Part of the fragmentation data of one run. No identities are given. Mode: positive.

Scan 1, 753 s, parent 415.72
81.15	5
83.17	3
85.15	3
95.18	6
97.20	3
107.19	3
109.21	4
121.22	4
134.20	3
137.18	100
138.18	1
138.19	4
173.54	3
317.53	4
335.55	2
349.58	2
367.61	3
385.64	2
399.67	2
415.66	5
415.72	73

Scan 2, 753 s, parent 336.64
71.16	16
85.19	12
89.15	62
95.18	9
109.21	13
123.24	7
133.22	13
151.25	100
173.54	13
219.36	7
220.36	20
277.49	13
287.49	10
305.51	34
319.58	8
319.60	10

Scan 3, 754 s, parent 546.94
85.19	19
87.13	12
89.15	80
121.18	26
133.22	89
147.23	11
165.25	32
173.54	12
177.29	25
203.33	13
209.32	20
247.45	38
291.52	51
292.53	17
335.59	12
403.63	42
529.85	4
529.90	100
530.90	62
546.85	11
546.89	5
546.94	45

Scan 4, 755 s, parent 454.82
71.16	24
73.14	7
81.15	10
85.19	19
89.15	100
95.18	6
109.21	7
121.22	6
133.22	63
163.24	8
173.54	17
177.29	26
239.39	14
243.47	13
283.46	36
287.54	8
405.67	7
413.68	4
437.78	79
438.79	22
454.67	5
454.82	8

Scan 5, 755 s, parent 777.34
87.13	10
89.15	83
117.21	5
130.22	4
131.20	9
133.22	100
134.22	8
173.54	7
175.27	6
177.29	39
215.03	5
221.36	8
309.50	6
323.07	5
368.95	4
398.83	5
524.33	6
547.87	5
580.85	6
591.94	89
592.95	35
777.34	86

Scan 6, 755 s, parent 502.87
71.16	37
85.19	23
89.15	85
121.18	44
130.22	10
133.22	74
147.23	12
165.25	44
173.55	12
177.29	20
209.32	18
247.45	31
291.52	47
292.52	12
359.56	83
360.57	19
471.74	5
485.77	4
485.83	100
486.83	46
502.78	18
502.87	26

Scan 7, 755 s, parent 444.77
81.15	26
95.18	26
107.19	16
109.21	23
121.22	19
123.24	16
144.21	52
173.54	29
176.21	50
317.56	61
327.56	25
335.59	26
345.58	78
349.62	17
363.61	100
364.62	18
377.64	61
395.67	43
409.70	13
444.72	17
444.78	22
444.82	22

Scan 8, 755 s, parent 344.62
69.14	6
81.15	5
95.18	7
107.19	5
109.21	13
121.22	5
127.24	7
146.85	3
146.85	3
179.32	6
249.47	6
277.49	22
280.48	6
295.52	38
296.52	7
298.50	6
304.60	22
309.55	10
344.67	100

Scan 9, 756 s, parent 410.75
71.16	24
73.14	4
85.19	19
89.15	100
95.18	5
97.20	5
130.22	12
133.22	70
151.25	7
173.54	12
177.29	13
195.32	9
239.39	44
240.39	5
243.47	11
287.54	6
393.71	95
394.72	22
410.67	2

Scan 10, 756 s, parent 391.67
69.14	47
79.10	8
81.15	33
83.17	45
95.18	42
97.20	42
109.21	30
125.22	21
137.23	24
149.17	11
203.33	32
204.33	33
217.36	18
245.47	48
263.50	60
295.56	23
327.61	100
360.60	19
391.68	87

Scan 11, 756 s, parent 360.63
69.14	8
81.15	8
85.11	3
95.18	15
109.21	12
111.15	15
121.22	10
135.25	9
173.55	10
223.43	24
251.45	29
261.44	12
279.47	79
280.48	13
297.50	100
298.51	15
311.53	35
342.65	7

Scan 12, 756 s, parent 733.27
87.13	10
89.15	100
90.15	5
117.21	2
130.22	5
131.20	5
133.22	96
134.22	7
175.27	5
177.29	30
178.29	2
221.36	7
283.46	3
309.50	3
327.53	2
353.57	2
459.73	3
503.81	2
547.88	59
548.88	21
733.17	2
733.28	47

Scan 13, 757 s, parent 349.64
71.16	26
85.19	20
89.15	100
95.18	4
97.20	5
107.18	6
109.21	5
115.88	1
130.22	9
133.22	41
151.25	10
173.55	7
177.29	8
195.32	33
254.89	1
278.02	2
313.12	1
317.53	5
349.58	35
349.64	14

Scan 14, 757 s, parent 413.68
71.16	15
85.19	11
89.15	23
95.18	10
109.21	11
121.18	34
133.22	13
165.25	26
173.54	11
209.32	9
271.42	100
319.58	12
331.56	8
347.60	8
349.62	21
379.66	3
397.69	27
413.64	44
413.68	55
413.73	5

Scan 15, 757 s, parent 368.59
89.15	1
95.18	1
107.19	1
109.21	1
119.20	2
121.22	1
146.84	1
146.85	1
165.29	1
268.40	1
308.51	2
319.54	1
327.40	1
327.52	5
328.52	1
342.68	1
350.56	11
351.56	3
351.65	2
368.59	25
368.79	100
368.82	1

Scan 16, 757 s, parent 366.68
71.16	22
85.19	22
89.15	100
97.07	2
107.18	6
109.21	5
130.22	12
133.22	42
151.25	8
173.54	9
177.29	11
195.32	62
221.37	12
335.55	6
349.64	84
350.65	16
366.60	6
366.70	3
366.77	2

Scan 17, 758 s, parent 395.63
81.15	5
89.15	12
94.12	2
95.18	7
107.19	5
109.21	7
121.22	8
133.22	4
147.26	5
173.54	5
173.55	7
195.07	2
195.32	10
196.32	5
261.48	6
363.61	6
395.61	26
395.63	100
395.67	34

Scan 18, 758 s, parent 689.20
87.13	10
89.15	100
90.15	5
130.22	10
131.20	5
133.22	96
134.22	6
173.55	4
175.27	3
177.29	28
178.29	3
221.36	6
265.43	2
283.46	4
309.50	3
327.53	2
415.67	3
459.74	3
503.81	70
504.81	21
672.16	2
689.20	46

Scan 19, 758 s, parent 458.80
71.16	19
85.19	12
89.15	40
109.21	6
121.18	35
133.22	36
165.25	34
173.54	8
177.29	8
209.32	13
227.35	6
247.45	13
291.52	17
315.49	100
316.50	16
377.64	7
409.70	6
441.76	72
442.76	24
458.71	4
458.74	3
458.80	10

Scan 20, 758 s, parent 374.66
81.15	14
95.18	17
109.21	11
121.22	11
135.25	9
163.31	8
229.42	15
247.45	32
265.48	16
275.47	22
279.51	100
280.51	22
293.50	35
307.53	26
311.53	31
325.56	37

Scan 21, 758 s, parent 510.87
71.16	8
81.15	8
83.17	7
85.11	3
85.19	8
95.18	14
97.20	5
109.21	10
123.24	6
127.16	4
145.19	3
239.47	34
240.48	6
257.50	3
298.57	4
313.58	100
314.59	28
331.61	40
332.62	12
383.66	8
401.69	26
402.69	10

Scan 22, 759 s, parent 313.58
67.12	12
69.14	12
71.16	20
81.15	25
83.17	11
85.19	13
95.18	28
107.19	14
109.21	12
173.54	30
185.78	5
207.85	5
263.46	11
277.49	29
313.49	14
313.53	12
313.55	14
313.58	100
313.68	16

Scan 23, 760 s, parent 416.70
81.15	15
83.17	17
85.19	24
95.18	27
97.20	23
107.19	17
109.21	22
113.21	26
125.22	31
134.20	80
137.18	100
138.19	32
203.33	17
251.45	27
297.54	16
349.58	15
356.61	41
388.67	15
399.67	10
416.66	9
416.70	84
416.73	26

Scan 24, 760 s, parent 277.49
79.13	18
81.03	5
81.15	21
91.14	12
93.16	30
95.18	15
107.19	22
109.21	12
121.22	16
135.25	17
145.08	5
147.26	13
173.54	14
179.32	17
231.44	16
249.47	34
259.46	12
261.02	5
277.49	100

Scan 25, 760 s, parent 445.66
81.15	12
84.13	15
95.18	10
109.21	14
121.22	9
123.24	9
133.23	8
135.14	24
136.18	12
144.21	100
145.21	28
176.21	92
177.22	32
178.21	16
178.23	14
333.43	21
346.59	9
364.62	8
378.65	12
445.66	85
445.70	31
445.73	22

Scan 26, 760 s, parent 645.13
87.13	7
89.15	98
90.15	3
130.22	10
131.20	4
133.22	100
134.22	5
173.54	3
175.27	3
177.29	31
178.29	2
221.36	6
283.46	3
309.50	2
327.53	2
371.60	3
415.67	5
459.74	87
459.77	1
460.74	19
628.09	3
645.13	47

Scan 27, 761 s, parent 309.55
59.11	12
69.14	22
71.16	16
81.15	17
93.16	14
95.18	14
121.22	14
137.23	11
161.29	11
179.32	13
193.31	12
193.35	12
249.47	24
259.46	14
277.49	100
309.55	17

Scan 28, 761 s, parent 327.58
69.14	20
81.15	33
93.16	13
95.18	15
97.20	14
107.19	12
109.21	16
123.24	28
141.27	17
146.85	3
231.44	12
249.47	47
277.49	100
278.50	13
295.52	15
309.55	13
327.57	24
327.71	29

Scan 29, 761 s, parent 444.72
81.15	4
84.13	12
95.18	5
102.16	4
109.21	5
135.14	23
135.25	4
136.18	13
144.21	100
145.21	4
176.21	98
177.22	4
178.23	19
217.41	6
235.44	7
317.56	8
335.59	4
345.59	8
363.61	7
377.64	11
395.67	6
444.72	5

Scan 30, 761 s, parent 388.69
81.15	28
83.17	30
95.18	55
107.19	20
109.21	56
123.24	42
187.32	23
215.38	23
279.51	45
289.50	43
293.54	100
294.54	23
307.53	54
321.56	26
339.59	92
347.56	25

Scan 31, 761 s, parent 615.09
89.15	100
93.16	5
109.21	6
117.21	6
125.22	6
130.22	6
133.22	87
146.86	5
173.33	11
173.54	5
177.29	32
221.36	7
239.37	6
277.49	5
371.60	6
415.67	100
416.67	22
487.82	5
598.05	12
599.05	8
614.95	18
615.09	54

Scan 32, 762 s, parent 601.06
87.13	6
89.15	100
90.15	3
130.22	11
131.20	3
133.22	87
134.22	5
173.54	3
177.29	25
178.29	2
221.36	5
239.39	2
265.43	3
283.46	3
327.53	4
371.60	5
415.67	96
416.67	22
584.02	3
585.03	1
601.06	35

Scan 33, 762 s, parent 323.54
67.12	7
71.16	8
99.18	5
107.19	8
109.21	6
123.17	1
125.22	7
135.21	5
165.25	36
171.27	8
193.31	100
194.32	7
203.33	6
245.43	9
263.46	7
291.48	55
292.49	7

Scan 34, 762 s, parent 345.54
69.14	2
81.15	3
81.94	1
95.18	3
107.19	2
109.21	2
121.22	2
133.23	2
135.25	2
153.21	3
173.54	6
250.47	2
278.49	2
304.60	3
305.51	2
313.96	1
331.85	1
342.31	1
345.43	18
345.55	100
345.58	3
345.68	3

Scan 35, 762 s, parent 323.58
67.12	14
71.16	10
107.19	15
109.21	10
123.17	2
125.22	14
135.21	10
153.24	10
165.25	79
171.27	17
179.28	10
193.31	77
203.33	9
245.43	17
263.46	13
291.48	100
292.49	21

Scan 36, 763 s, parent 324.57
67.12	11
71.16	10
93.16	8
107.19	12
109.21	9
125.22	12
165.25	39
166.26	43
171.27	11
193.31	26
194.32	42
246.44	15
264.47	14
264.49	32
292.49	100
293.50	10

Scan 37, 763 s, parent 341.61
69.14	77
81.15	24
83.17	42
95.18	32
97.20	47
109.21	44
111.23	23
121.22	24
123.24	21
137.23	30
155.26	59
179.32	28
263.50	66
291.52	100
327.58	22
341.61	27
341.74	33

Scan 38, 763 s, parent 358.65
69.14	73
71.16	33
83.17	40
95.18	41
97.20	54
109.21	35
111.23	27
137.23	27
155.26	42
263.50	78
277.49	42
281.53	52
291.52	100
309.55	84
327.58	96
341.61	29
358.70	65

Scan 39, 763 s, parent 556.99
87.13	4
89.15	91
90.15	4
130.22	8
133.22	91
134.22	5
142.17	1
177.29	26
178.29	3
221.36	5
239.39	2
259.33	2
283.46	5
299.55	4
327.53	6
355.42	2
356.42	2
371.60	100
372.60	24
539.95	3
540.95	2
556.99	23

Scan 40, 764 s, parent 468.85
71.16	2
87.13	2
89.15	65
90.15	2
95.18	2
109.21	2
121.22	2
130.22	2
133.22	46
134.22	2
173.54	3
177.29	17
195.32	5
239.39	6
283.46	100
284.46	13
451.81	7
452.81	2
468.71	1
468.80	1
468.85	4

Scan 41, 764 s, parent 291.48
67.12	17
79.13	12
81.15	13
93.16	15
107.19	23
109.21	14
121.22	11
151.26	14
165.25	100
171.27	16
193.31	21
245.43	20
263.46	13
273.46	12
291.48	58
291.52	17

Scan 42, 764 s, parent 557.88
87.13	5
89.15	99
90.15	15
130.22	10
133.22	97
134.22	24
173.55	7
177.29	28
178.29	12
259.33	5
283.46	5
299.56	9
327.53	5
355.42	4
356.42	5
357.42	4
371.60	73
372.60	100
373.60	12
540.96	8
557.86	8
558.00	51

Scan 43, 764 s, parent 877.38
147.23	8
149.24	9
149.60	8
164.09	9
173.53	20
173.54	100
173.55	14
199.35	7
204.17	8
213.14	8
213.95	9
229.80	8
236.98	7
238.40	9
597.22	10
804.61	9
806.25	10
807.26	20
824.28	12
825.28	38
843.32	11
844.40	9

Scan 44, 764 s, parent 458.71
81.15	12
95.18	18
109.21	16
121.22	12
123.24	10
133.22	10
135.25	10
149.28	10
158.24	23
191.37	14
222.26	16
236.29	62
307.53	10
315.49	14
331.59	10
377.64	14
380.60	11
391.67	11
409.70	9
440.68	100
441.68	29
458.71	48

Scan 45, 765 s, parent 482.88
71.16	6
83.17	4
89.15	81
95.18	4
109.21	5
121.22	4
133.22	57
134.22	4
151.25	4
173.54	6
173.55	4
177.29	21
195.32	5
239.39	5
283.46	100
284.46	12
433.69	5
465.78	3
465.84	9
466.84	5
482.76	4
482.88	9

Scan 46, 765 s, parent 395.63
69.14	8
81.15	12
83.17	10
89.15	15
95.18	16
109.21	13
121.22	10
133.22	7
146.85	3
195.32	13
196.32	9
245.47	6
263.50	7
345.58	10
354.76	8
363.61	7
378.70	3
395.61	11
395.63	29
395.67	100

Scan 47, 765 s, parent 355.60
85.19	12
95.18	11
113.21	11
155.26	10
163.24	6
179.28	12
181.30	29
211.34	9
263.46	36
273.46	6
291.48	100
292.49	19
309.21	2
323.54	56
324.55	14
355.60	6
355.63	8
355.76	9

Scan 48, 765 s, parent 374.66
81.15	12
95.18	16
109.21	14
205.40	21
223.43	13
247.45	26
265.48	29
275.47	28
279.51	66
280.51	11
293.50	100
294.51	17
307.53	24
311.53	78
312.53	17
325.56	40
374.68	6
374.75	6

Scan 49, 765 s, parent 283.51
67.12	24
69.14	16
81.15	37
93.16	23
95.18	33
97.20	26
107.19	26
109.21	29
121.22	28
125.22	91
135.25	24
146.85	3
155.26	15
205.40	26
215.39	15
233.42	25
251.45	100

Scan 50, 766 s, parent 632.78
91.15	14
114.19	44
173.54	32
223.28	51
224.29	11
225.27	20
285.29	38
299.36	29
345.32	17
355.42	75
356.42	23
357.40	54
358.41	14
359.38	100
360.39	35
368.36	14
371.47	41
372.47	13
415.45	41
416.45	20
632.97	15
633.01	13

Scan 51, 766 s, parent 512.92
89.15	100
90.15	27
95.18	16
109.21	28
127.24	11
133.22	73
134.22	31
135.22	13
173.54	27
177.29	21
178.29	12
275.47	12
327.53	23
328.53	73
329.53	81
330.54	16
480.82	5
482.78	4
497.89	5

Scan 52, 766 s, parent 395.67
69.14	10
81.15	10
83.17	7
89.15	17
95.18	13
109.21	11
121.22	8
123.24	6
133.22	9
146.85	3
146.86	3
147.26	6
195.32	17
196.32	12
345.58	10
354.76	12
363.61	6
378.71	3
379.68	3
395.61	8
395.63	46
395.67	100

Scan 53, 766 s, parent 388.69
81.15	34
95.18	44
109.21	27
121.22	14
123.24	16
243.45	17
261.48	33
279.51	28
289.50	62
293.54	78
294.54	17
307.53	100
308.54	19
339.59	77
340.59	18
357.62	21

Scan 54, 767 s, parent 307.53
71.16	26
81.15	21
93.16	15
95.14	18
95.18	14
99.18	15
107.19	19
125.22	13
133.23	15
147.26	16
149.24	21
151.26	16
159.27	13
177.30	23
275.47	100
307.53	58

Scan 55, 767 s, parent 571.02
85.19	6
87.13	5
89.15	100
95.18	5
130.22	5
133.22	87
146.84	3
177.29	26
211.34	7
221.36	6
239.39	5
275.47	6
277.49	5
283.46	8
327.53	5
371.60	92
372.60	22
503.83	4
553.98	15
554.99	9
570.87	14
571.02	29

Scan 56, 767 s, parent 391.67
67.12	14
69.14	52
79.10	9
81.15	32
83.17	40
95.18	38
97.20	29
109.21	27
119.20	15
123.24	15
133.23	18
137.23	21
245.47	55
263.50	63
295.56	25
327.61	84
328.62	16
391.68	100

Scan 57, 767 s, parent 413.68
69.14	2
81.15	2
93.16	2
95.18	3
109.21	3
135.25	2
146.84	1
146.85	1
146.86	1
191.37	3
319.58	23
320.58	5
331.55	4
347.60	2
349.62	35
350.62	7
363.61	3
395.68	1
413.61	3
413.65	2
413.68	100
413.73	3

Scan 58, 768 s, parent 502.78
81.15	7
95.18	11
109.21	8
119.20	5
121.22	5
123.24	5
137.27	5
173.55	6
202.27	6
234.27	5
249.43	5
251.45	5
265.48	5
277.49	10
309.55	8
378.53	6
467.80	6
470.72	17
471.73	6
502.78	100
502.82	8
502.85	6

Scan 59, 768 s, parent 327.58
69.10	6
69.14	29
71.16	24
81.15	37
93.16	38
95.18	46
97.16	29
109.21	34
119.20	32
137.23	64
139.21	100
141.27	27
146.85	7
146.85	7
155.26	67
171.27	48
277.49	51
295.52	24
327.61	43
327.71	100

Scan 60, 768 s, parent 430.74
81.15	7
83.17	5
95.18	9
109.21	7
121.22	5
123.20	5
173.54	14
175.19	11
289.50	9
303.53	7
321.56	9
331.56	36
332.56	6
349.58	6
363.61	24
364.62	5
381.64	10
395.67	6
399.67	4
430.69	4
430.75	100
430.87	2

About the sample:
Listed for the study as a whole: Synechococcus, environmental samples
Mass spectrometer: Orbitrap ID-X
Sample: method: Orbitrap ID-X, positive mode, MS2; extract: PPL solid-phase extraction
Project: DOM Interlab-LCMS 2021 - lab13
MassIVE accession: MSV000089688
